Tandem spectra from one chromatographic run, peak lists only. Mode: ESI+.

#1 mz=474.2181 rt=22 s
85.027|0.016 86.096|0.420 87.104|0.024 91.041|0.021 97.029|0.025 127.041|0.030 132.072|0.033 132.102|1.000 133.058|0.015 133.105|0.102 133.151|0.012 145.050|0.140 163.059|0.096 365.100|0.013

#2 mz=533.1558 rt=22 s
182.033|0.189 191.038|0.344 200.044|0.284 242.053|0.085 261.029|0.087 263.060|0.288 272.065|0.372 279.041|0.089 281.070|0.188 321.049|0.150 344.085|0.145 353.092|0.317 362.096|1.000 363.102|0.076

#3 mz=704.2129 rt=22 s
145.050|0.035 163.060|0.113 204.087|0.021 272.066|0.016 281.071|0.015 325.114|0.033 353.091|0.032 362.097|0.212 363.100|0.021 365.105|1.000 366.110|0.056

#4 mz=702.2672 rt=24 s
127.039|0.037 145.050|0.166 163.060|0.500 263.061|0.034 272.067|0.064 281.071|0.048 325.113|0.203 326.115|0.028 343.122|0.058 344.085|0.030 353.092|0.177 362.097|1.000 363.098|0.060 365.105|0.177

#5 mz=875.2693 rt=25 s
272.065|0.011 281.073|0.015 353.092|0.067 362.097|1.000 363.099|0.098 364.093|0.020 529.130|0.011 533.155|0.113 533.656|0.048 534.152|0.026

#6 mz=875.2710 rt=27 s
272.069|0.014 353.092|0.047 362.097|1.000 363.098|0.089 364.093|0.022 533.155|0.128 533.663|0.036 534.158|0.026

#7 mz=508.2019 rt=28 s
97.031|0.027 103.054|0.033 120.081|1.000 121.085|0.064 149.058|0.056 163.061|0.033 166.086|0.916 167.087|0.096 168.094|0.031 182.032|0.027 191.036|0.040 200.045|0.031 292.105|0.030 365.105|0.229

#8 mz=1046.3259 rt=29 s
163.060|0.051 325.112|0.064 343.127|0.045 344.120|0.030 353.092|0.022 360.151|0.023 362.097|1.000 363.100|0.077 364.094|0.022 365.107|0.177 533.155|0.491 533.657|0.191 534.158|0.053 534.658|0.023

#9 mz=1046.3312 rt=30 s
163.059|0.037 325.112|0.053 343.124|0.024 360.150|0.021 362.097|1.000 363.101|0.072 364.092|0.021 365.107|0.125 366.139|0.024 533.156|0.421 533.658|0.156 534.155|0.051 534.653|0.023

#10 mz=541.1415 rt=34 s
91.038|0.142 145.050|0.115 208.031|0.123 216.981|0.122 228.975|0.158 271.046|0.129 277.003|1.000 295.015|0.256 319.011|0.134 335.025|0.112 337.023|0.153 365.104|0.200 379.037|0.286 397.043|0.365

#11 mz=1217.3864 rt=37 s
325.113|0.068 343.127|0.083 362.096|1.000 363.099|0.089 365.104|0.201 366.136|0.043 533.154|0.730 533.654|0.491 534.156|0.112 534.653|0.064 535.151|0.054 704.220|0.050 704.713|0.088 876.303|0.164

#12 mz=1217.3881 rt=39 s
163.059|0.099 325.117|0.050 343.121|0.131 362.097|1.000 363.102|0.101 365.108|0.123 366.140|0.080 533.154|0.831 533.653|0.246 534.150|0.100 704.216|0.043 704.724|0.045 876.291|0.077 877.309|0.055

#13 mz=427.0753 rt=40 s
158.996|0.130 161.014|0.151 170.996|0.115 177.008|0.131 189.007|0.095 201.004|0.139 213.001|0.093 219.018|0.192 237.026|0.162 238.030|0.076 261.028|0.542 262.029|0.069 279.037|1.000 297.053|0.097

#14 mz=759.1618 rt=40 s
261.028|0.374 279.039|0.387 321.051|0.625 417.046|0.663 418.051|0.141 419.043|0.137 435.058|0.310 437.053|0.198 441.088|0.092 483.103|1.000 484.108|0.130 543.130|0.095 603.147|0.555 604.150|0.151

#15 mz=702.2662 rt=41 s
127.040|0.028 145.050|0.100 163.061|0.297 263.060|0.027 272.065|0.109 281.070|0.063 321.050|0.021 325.112|0.089 344.084|0.029 353.089|0.127 357.215|0.031 362.097|1.000 363.100|0.069 365.105|0.132

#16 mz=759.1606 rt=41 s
261.025|0.309 279.037|0.328 321.050|0.673 337.026|0.081 393.067|0.169 417.046|0.511 419.046|0.102 435.057|0.481 437.056|0.239 438.061|0.076 483.104|1.000 484.107|0.090 603.147|0.530 604.149|0.141

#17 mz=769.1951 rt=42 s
148.055|0.071 194.998|0.070 261.029|0.321 279.036|0.364 291.051|0.066 310.020|0.072 321.051|0.500 365.106|0.209 427.072|0.403 428.091|0.088 483.104|1.000 484.110|0.185 603.142|0.350 604.135|0.075

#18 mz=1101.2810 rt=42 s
321.054|0.090 417.046|0.294 419.044|0.060 435.054|0.243 483.103|0.386 484.118|0.062 603.145|1.000 604.147|0.172 663.167|0.065 723.201|0.191 724.193|0.075 759.164|0.473 760.169|0.061 761.172|0.084

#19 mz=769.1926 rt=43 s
261.029|0.159 279.041|0.334 321.047|0.728 365.104|0.354 366.104|0.111 367.125|0.100 393.069|0.144 427.082|0.464 429.081|0.135 483.102|1.000 484.095|0.239 513.104|0.104 603.149|0.415 604.145|0.163

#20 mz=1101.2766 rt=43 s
321.053|0.087 362.102|0.106 365.104|0.092 417.049|0.102 435.057|0.216 437.055|0.071 483.097|0.326 484.104|0.078 603.143|1.000 604.146|0.172 723.183|0.133 759.163|0.392 760.166|0.180 761.156|0.167

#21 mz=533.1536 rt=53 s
182.033|0.167 191.040|0.386 200.044|0.526 261.027|0.134 263.058|0.344 272.066|0.582 279.040|0.242 281.075|0.246 321.056|0.139 323.995|0.096 353.090|0.313 362.098|1.000 363.095|0.145 365.101|0.151

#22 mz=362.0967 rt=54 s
85.030|0.319 97.030|0.500 110.975|0.372 152.021|0.364 161.032|0.263 170.993|0.288 177.006|0.324 191.039|0.778 200.042|0.510 203.016|0.287 219.015|0.309 261.029|1.000 279.040|0.882 305.083|0.387

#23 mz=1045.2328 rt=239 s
136.075|0.395 226.083|0.383 243.108|0.783 280.166|0.362 298.178|0.509 372.155|1.000 415.252|0.340 426.239|0.452 448.228|0.377 485.235|0.479 598.317|0.429 644.836|0.355 782.908|0.347 785.436|0.467

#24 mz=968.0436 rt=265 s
169.133|0.630 197.129|1.000 211.142|0.576 226.123|0.442 252.108|0.570 280.169|0.527 426.230|0.442 507.228|0.479 522.795|0.617 603.345|0.472 608.377|0.514 721.458|0.697 729.405|0.420 763.413|0.771

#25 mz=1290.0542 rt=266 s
183.149|0.104 197.138|0.102 296.194|0.143 325.189|0.294 396.228|0.140 426.270|0.106 496.300|0.164 608.370|0.245 622.388|0.161 721.469|0.152 763.401|0.116 1200.168|0.106 1200.705|0.109 1290.060|1.000

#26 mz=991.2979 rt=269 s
169.133|0.669 183.149|0.495 197.128|1.000 280.165|0.841 325.186|0.543 396.221|0.362 426.235|0.637 448.232|0.363 509.312|0.405 572.327|0.657 572.827|0.487 608.375|0.371 721.458|0.363 729.402|0.510

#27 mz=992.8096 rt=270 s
169.132|1.000 183.149|0.601 197.128|0.950 205.118|0.943 280.165|0.937 282.180|0.559 298.176|0.592 325.188|0.748 426.236|0.625 448.230|0.546 572.330|0.727 721.459|0.632 729.403|0.635 862.477|0.657

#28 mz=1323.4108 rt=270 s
169.135|0.155 197.128|0.193 325.191|0.239 396.225|0.163 424.251|0.154 467.294|0.097 495.292|0.254 509.306|0.133 608.370|0.197 609.382|0.122 721.460|0.160 722.458|0.090 862.473|0.150 1323.412|1.000

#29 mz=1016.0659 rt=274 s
169.132|0.903 171.112|0.431 183.148|0.377 197.129|0.558 205.120|0.641 268.164|0.363 325.187|0.931 396.225|1.000 426.234|0.374 509.309|0.394 572.327|0.380 729.405|0.366 862.480|0.684 863.476|0.364

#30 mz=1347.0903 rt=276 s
171.111|0.201 325.186|1.000 396.222|0.640 509.298|0.215 510.308|0.320 566.322|0.449 622.392|0.333 679.410|0.263 792.492|0.283 862.469|0.232 1143.652|0.230 1290.060|0.264 1290.734|0.216 1347.074|0.529

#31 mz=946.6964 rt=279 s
183.151|1.000 185.165|0.899 211.143|0.676 213.159|0.899 226.117|0.501 228.133|0.351 233.131|0.371 325.186|0.393 354.180|0.571 426.238|0.364 448.229|0.425 453.245|0.926 552.316|0.777 663.387|0.375

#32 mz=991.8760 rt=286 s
183.149|0.288 226.117|0.492 227.121|0.134 244.132|0.091 248.132|0.122 345.177|1.000 346.178|0.368 388.167|0.091 436.258|0.252 437.259|0.099 452.296|0.105 697.359|0.108 748.943|0.086 835.428|0.088

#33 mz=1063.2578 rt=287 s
198.122|0.075 226.118|0.505 227.120|0.105 248.122|0.075 327.166|0.105 345.178|1.000 346.181|0.127 436.257|0.169 437.256|0.059 452.282|0.074 555.319|0.067 556.318|0.058 697.367|0.076 780.428|0.087

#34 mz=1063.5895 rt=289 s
183.151|0.123 226.117|0.419 248.121|0.094 324.180|0.088 330.164|0.075 345.176|1.000 408.261|0.118 424.292|0.091 436.259|0.275 555.315|0.168 653.376|0.076 780.426|0.198 856.004|0.081 1050.558|0.091

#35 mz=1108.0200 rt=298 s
183.147|0.141 198.123|0.098 211.143|0.125 226.118|0.585 248.123|0.111 327.169|0.094 345.176|1.000 346.184|0.160 408.257|0.147 436.256|0.365 437.262|0.099 555.316|0.121 780.424|0.242 781.431|0.132

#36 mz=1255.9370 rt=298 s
211.143|0.118 212.141|0.115 226.116|0.208 323.170|0.193 341.181|0.226 438.232|1.000 439.234|0.180 440.241|0.110 511.284|0.105 624.376|0.115 640.408|0.145 687.378|0.156 893.981|0.111 1165.165|0.121

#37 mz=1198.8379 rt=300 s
226.120|0.934 244.169|0.311 323.173|0.250 408.268|0.205 436.256|0.477 440.252|0.191 469.275|0.214 511.288|0.249 624.368|0.291 687.379|1.000 687.879|0.764 688.390|0.314 697.375|0.208 1059.615|0.219

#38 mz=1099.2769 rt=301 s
183.150|0.768 211.144|0.375 226.118|1.000 227.115|0.241 257.123|0.267 268.129|0.319 323.170|0.255 339.200|0.249 381.209|0.288 452.289|0.266 507.223|0.292 598.301|0.241 640.389|0.287 946.530|0.253

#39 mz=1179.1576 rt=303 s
116.072|0.150 183.149|0.292 211.148|0.215 226.118|1.000 323.168|0.574 324.163|0.228 341.182|0.959 436.251|0.421 511.291|0.245 598.303|0.164 887.475|0.188 905.487|0.266 1059.609|0.171 1060.631|0.152

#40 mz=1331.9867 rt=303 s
129.100|0.058 203.118|0.073 226.116|0.323 231.111|0.067 345.177|1.000 346.174|0.144 408.260|0.053 436.255|0.340 441.251|0.053 555.322|0.131 697.363|0.054 780.425|0.214 781.428|0.139 1132.634|0.074

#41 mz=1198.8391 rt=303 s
183.149|0.312 211.144|0.400 226.118|1.000 309.153|0.207 323.166|0.178 436.255|0.522 470.238|0.187 511.285|0.236 624.368|0.329 640.382|0.225 687.386|0.427 687.884|0.318 688.384|0.238 1059.612|0.224

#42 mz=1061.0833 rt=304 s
183.147|0.553 197.128|0.305 211.142|0.318 226.118|1.000 327.165|0.282 340.167|0.358 345.175|0.421 354.176|0.242 410.240|0.337 425.246|0.217 436.254|0.278 452.284|0.229 453.257|0.280 846.424|0.229

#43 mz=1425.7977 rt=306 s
183.149|0.479 211.144|0.407 226.118|1.000 323.170|0.305 327.166|0.253 408.261|0.202 436.254|0.936 437.258|0.184 511.285|0.301 598.300|0.353 624.368|0.327 1059.614|0.206 1190.420|0.181 1190.665|0.207

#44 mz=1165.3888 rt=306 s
183.150|0.448 211.144|0.487 226.118|1.000 323.171|0.332 345.177|0.418 354.178|0.209 408.262|0.181 436.253|0.484 470.247|0.265 511.290|0.213 598.304|0.223 624.367|0.183 640.375|0.259 1059.619|0.258

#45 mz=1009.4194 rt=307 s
110.071|0.142 183.148|0.346 211.144|0.334 226.119|1.000 227.120|0.255 323.176|0.157 339.204|0.169 341.182|0.416 436.253|0.252 598.306|0.167 624.362|0.172 640.379|0.174 753.442|0.179 946.524|0.148

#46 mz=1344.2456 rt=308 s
226.118|0.151 323.169|0.271 341.183|0.096 342.179|0.086 399.224|0.121 436.251|0.147 438.233|1.000 439.238|0.352 440.250|0.083 511.297|0.106 552.315|0.086 624.374|0.100 1059.621|0.111 1260.011|0.114

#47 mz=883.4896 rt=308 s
110.074|0.193 183.149|0.381 198.122|0.466 211.142|0.373 226.118|1.000 227.126|0.198 323.175|0.402 341.182|0.427 408.255|0.221 436.255|0.295 484.789|0.224 640.377|0.234 698.370|0.193 753.442|0.227

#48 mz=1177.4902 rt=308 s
183.150|0.271 211.141|0.271 226.118|1.000 323.171|0.307 341.185|0.585 342.185|0.225 436.254|0.235 452.279|0.153 511.291|0.139 533.310|0.147 624.367|0.160 697.362|0.157 1059.620|0.140 1060.618|0.160

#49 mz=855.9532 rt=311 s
101.072|0.214 183.150|0.339 198.124|0.274 211.143|0.447 226.117|1.000 227.122|0.276 245.128|0.194 294.194|0.238 323.174|0.213 354.179|0.337 436.257|0.198 507.226|0.237 640.375|0.204 753.432|0.261

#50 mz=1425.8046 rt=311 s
183.150|0.482 198.123|0.228 211.144|0.356 226.119|0.905 257.125|0.235 323.172|0.260 356.197|0.306 408.257|0.244 436.256|1.000 437.261|0.316 470.240|0.228 483.294|0.267 624.370|0.454 640.379|0.263

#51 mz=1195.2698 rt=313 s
183.150|0.491 211.143|0.382 226.119|1.000 268.130|0.589 286.141|0.483 323.170|0.348 354.177|0.297 371.228|0.261 381.213|0.477 399.223|0.491 436.254|0.430 598.301|0.330 624.373|0.282 1143.652|0.397

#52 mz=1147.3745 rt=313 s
155.117|0.343 183.148|0.566 197.127|0.294 203.119|0.615 211.144|0.691 226.117|1.000 231.116|0.245 323.172|0.467 354.177|0.367 436.255|0.422 437.258|0.261 511.283|0.274 624.373|0.323 1059.618|0.262

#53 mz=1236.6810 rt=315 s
211.144|0.219 226.118|0.740 268.130|0.325 341.182|1.000 342.183|0.308 381.212|0.149 399.227|0.274 436.254|0.302 511.285|0.174 719.393|0.179 887.480|0.156 905.495|0.161 1059.617|0.224 1060.604|0.148

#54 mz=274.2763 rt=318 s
88.076|0.056 106.088|0.057 149.019|0.038 167.020|0.047 180.993|0.032 196.900|0.031 212.239|0.037 230.248|0.097 231.248|0.037 237.105|0.030 255.162|0.035 256.261|0.235 257.271|0.082 274.273|1.000

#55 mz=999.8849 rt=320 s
183.151|0.358 198.121|0.214 211.142|0.432 226.118|1.000 257.125|0.245 268.136|0.421 286.142|0.324 323.172|0.463 339.199|0.222 381.211|0.389 399.225|0.259 436.254|0.202 470.249|0.214 512.285|0.226

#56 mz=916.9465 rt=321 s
110.074|0.233 183.149|0.560 211.144|0.313 226.119|1.000 226.151|0.173 227.121|0.246 323.176|0.281 354.179|0.678 444.244|0.171 507.255|0.183 604.840|0.184 612.370|0.173 624.379|0.205 641.386|0.175

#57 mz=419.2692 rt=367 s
134.068|0.040 149.011|0.036 185.011|0.053 211.101|0.115 229.111|0.393 230.127|0.040 247.123|0.569 247.948|0.038 248.122|0.103 265.131|1.000 266.136|0.077 283.143|0.092 401.252|0.038 419.267|0.098

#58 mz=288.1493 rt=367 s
82.983|0.038 150.969|0.051 161.077|0.064 184.079|0.044 205.160|0.047 211.100|0.206 216.190|0.042 229.111|0.168 231.112|0.043 247.122|0.346 248.129|0.075 265.131|1.000 266.137|0.095 283.153|0.055

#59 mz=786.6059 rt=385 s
104.102|0.056 152.077|0.045 184.073|1.000 185.085|0.080 297.996|0.049 331.035|0.046 434.464|0.045 524.374|0.044 601.512|0.049 603.539|0.103 605.540|0.080 690.172|0.049 745.418|0.046 786.604|0.117

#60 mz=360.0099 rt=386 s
86.978|0.092 105.034|0.071 112.993|0.088 149.012|0.113 149.115|0.075 223.119|0.072 239.129|0.143 257.146|0.268 258.142|0.073 275.155|1.000 276.163|0.071 293.163|0.308 311.183|0.113 331.179|0.091

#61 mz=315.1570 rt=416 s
109.062|0.035 149.018|0.037 150.968|0.033 211.041|0.042 239.129|0.203 255.103|0.051 257.145|0.225 271.094|0.038 275.153|1.000 276.157|0.124 293.166|0.297 294.164|0.085 309.135|0.066 311.172|0.063

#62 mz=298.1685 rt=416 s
107.097|0.040 121.018|0.042 239.131|0.320 243.122|0.042 253.131|0.045 257.146|0.180 258.143|0.070 275.152|1.000 276.157|0.087 277.155|0.042 277.189|0.071 279.143|0.052 293.167|0.310 295.200|0.040

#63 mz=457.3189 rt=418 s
239.132|0.133 240.134|0.018 257.144|0.184 258.147|0.038 261.139|0.010 275.153|1.000 276.156|0.171 277.159|0.017 277.184|0.058 293.164|0.387 294.166|0.038 311.172|0.042 316.179|0.014

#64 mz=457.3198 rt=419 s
149.025|0.011 239.131|0.147 240.136|0.019 257.142|0.214 258.147|0.032 259.144|0.015 275.153|1.000 276.156|0.183 277.184|0.049 278.184|0.015 293.163|0.422 294.159|0.024 295.163|0.014 311.172|0.066

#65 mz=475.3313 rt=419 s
163.013|0.036 239.130|0.200 257.144|0.215 257.189|0.046 258.146|0.134 275.153|1.000 276.155|0.154 278.148|0.048 293.164|0.550 294.167|0.111 301.146|0.043 325.665|0.041 439.306|0.039 457.319|0.046

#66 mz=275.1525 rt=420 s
118.953|0.025 124.990|0.030 143.073|0.022 168.992|0.030 231.249|0.020 233.107|0.040 235.055|0.023 238.119|0.024 239.134|0.225 241.172|0.021 257.143|0.225 258.148|0.020 259.171|0.050 275.153|1.000

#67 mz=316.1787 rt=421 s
118.965|0.040 153.019|0.041 153.040|0.038 159.990|0.048 207.928|0.039 239.129|0.180 257.141|0.386 258.148|0.070 275.153|1.000 276.157|0.105 277.163|0.051 277.180|0.057 293.164|0.317 311.174|0.037

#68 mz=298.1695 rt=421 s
96.051|0.068 105.074|0.102 143.993|0.063 219.056|0.079 239.134|0.236 240.137|0.080 257.144|0.367 275.153|1.000 276.159|0.181 277.184|0.103 279.138|0.063 293.163|0.284 293.208|0.065 294.165|0.187

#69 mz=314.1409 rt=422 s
98.989|0.064 105.038|0.064 119.085|0.060 146.975|0.061 149.017|0.060 163.061|0.060 207.092|0.057 239.132|0.170 255.110|0.072 257.139|0.188 269.084|0.077 275.154|1.000 278.117|0.066 293.162|0.375

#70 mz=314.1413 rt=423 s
133.101|0.068 149.062|0.084 151.021|0.126 164.954|0.058 182.103|0.061 213.060|0.063 239.130|0.261 257.148|0.151 258.153|0.057 271.095|0.059 275.152|1.000 276.155|0.123 293.167|0.220 311.170|0.069

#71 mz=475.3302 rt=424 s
132.978|0.051 173.101|0.052 239.131|0.104 250.047|0.059 256.987|0.053 257.141|0.185 275.153|1.000 276.162|0.173 293.164|0.338 294.162|0.086 311.170|0.068 359.109|0.052 376.273|0.052 379.068|0.049

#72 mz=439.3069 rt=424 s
149.012|0.059 162.994|0.061 191.114|0.064 239.134|0.221 257.143|0.296 271.097|0.075 275.152|1.000 276.159|0.162 288.188|0.072 293.163|0.376 294.169|0.126 301.843|0.061 311.176|0.103 334.997|0.060

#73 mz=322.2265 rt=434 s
131.000|0.281 149.012|0.185 153.008|0.075 167.021|0.243 168.029|0.084 189.044|0.087 223.048|0.116 229.218|0.076 265.149|0.146 267.159|0.131 285.173|0.409 285.251|0.099 303.184|1.000 304.190|0.125

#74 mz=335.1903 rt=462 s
140.995|0.121 143.001|0.103 153.992|0.116 170.988|0.088 174.996|0.105 183.009|0.107 185.011|0.107 189.010|0.138 227.043|0.145 245.102|0.098 317.181|0.952 318.184|0.270 333.156|0.144 335.188|1.000

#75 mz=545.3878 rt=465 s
140.082|0.048 167.030|0.046 227.876|0.052 277.069|0.048 285.173|0.066 317.181|0.980 317.257|0.065 318.181|0.144 335.187|1.000 336.190|0.380 337.202|0.052 353.198|0.059 369.214|0.049 377.159|0.054

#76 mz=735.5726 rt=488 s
98.983|0.024 109.109|0.017 184.073|0.468 185.078|0.077 186.080|0.026 337.222|0.018 340.219|0.021 379.155|0.015 379.282|1.000 380.285|0.246 381.295|0.023 591.932|0.029 630.796|0.018 733.898|0.017

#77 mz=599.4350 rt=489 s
319.194|0.323 319.312|0.027 320.200|0.059 321.231|0.057 323.235|0.027 335.192|0.052 337.205|1.000 337.276|0.028 338.211|0.213 339.219|0.056 355.213|0.203 356.218|0.035 360.220|0.043 457.003|0.026

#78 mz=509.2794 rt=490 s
97.100|0.095 154.965|0.058 187.088|0.068 204.978|0.064 247.045|0.061 329.178|0.073 337.182|0.070 365.108|0.129 413.213|0.062 426.797|0.058 442.871|0.092 453.219|0.089 507.343|0.059 509.277|1.000

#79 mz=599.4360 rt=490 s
85.099|0.027 239.090|0.021 319.194|0.255 319.306|0.023 320.195|0.050 321.196|0.027 322.194|0.023 337.205|1.000 338.210|0.206 339.214|0.028 341.080|0.020 355.215|0.171 356.225|0.039 360.218|0.032

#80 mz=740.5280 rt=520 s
105.072|0.077 161.135|0.158 175.149|0.102 184.074|0.182 239.241|0.069 265.254|0.100 313.282|0.286 381.297|0.240 387.338|0.077 433.303|0.073 599.500|1.000 600.518|0.184 601.516|0.174 603.536|0.283

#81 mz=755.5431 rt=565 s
175.129|0.029 184.074|1.000 361.274|0.105 362.276|0.076 389.248|0.055 390.306|0.039 392.291|0.044 447.296|0.030 505.340|0.033 563.371|0.042 570.530|0.034 621.412|0.040 680.468|0.029 737.496|0.029

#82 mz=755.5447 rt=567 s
125.004|0.035 157.101|0.052 175.138|0.037 184.074|1.000 185.076|0.046 203.180|0.040 361.275|0.148 389.249|0.045 392.292|0.038 505.337|0.041 570.517|0.039 621.421|0.040 679.469|0.035 694.515|0.037

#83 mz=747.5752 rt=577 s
137.136|0.040 184.073|0.173 263.241|0.047 267.270|0.043 306.277|0.046 307.284|0.046 361.275|0.073 390.274|0.042 602.531|0.054 603.535|1.000 604.539|0.590 605.552|0.319 606.553|0.154 607.555|0.036

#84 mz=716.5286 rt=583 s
236.237|0.084 252.269|0.258 253.275|0.055 264.270|1.000 265.272|0.137 272.260|0.077 282.283|0.120 506.494|0.071 518.495|0.207 519.496|0.137 520.503|0.067 536.501|0.169 537.511|0.068 575.505|0.201

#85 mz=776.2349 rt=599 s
167.057|0.262 223.062|0.347 225.045|0.217 267.000|0.140 281.048|0.194 285.012|0.352 299.062|0.713 300.063|0.220 341.016|0.160 355.070|1.000 356.072|0.326 359.032|0.460 371.103|0.334 429.089|0.175

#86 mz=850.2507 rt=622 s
223.064|0.252 225.044|0.169 285.008|0.229 299.064|0.398 355.068|1.000 356.072|0.308 357.069|0.183 359.031|0.312 360.032|0.164 371.099|0.264 372.098|0.160 373.084|0.188 429.086|0.272 430.100|0.129

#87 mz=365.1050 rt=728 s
131.066|0.034 134.061|0.055 184.075|0.050 200.849|0.036 218.871|0.125 223.179|0.038 230.861|0.069 240.182|0.052 254.864|0.037 305.079|0.053 306.079|0.059 326.910|0.038 347.098|0.087 365.102|1.000

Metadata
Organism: Homo sapiens
MS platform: maXis
This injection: method: positive ESI, C18 RP-UPLC, maXis Impact, 5 uL injection; material: breast milk; extract: methanol-water (4:1); clinical group: healthy
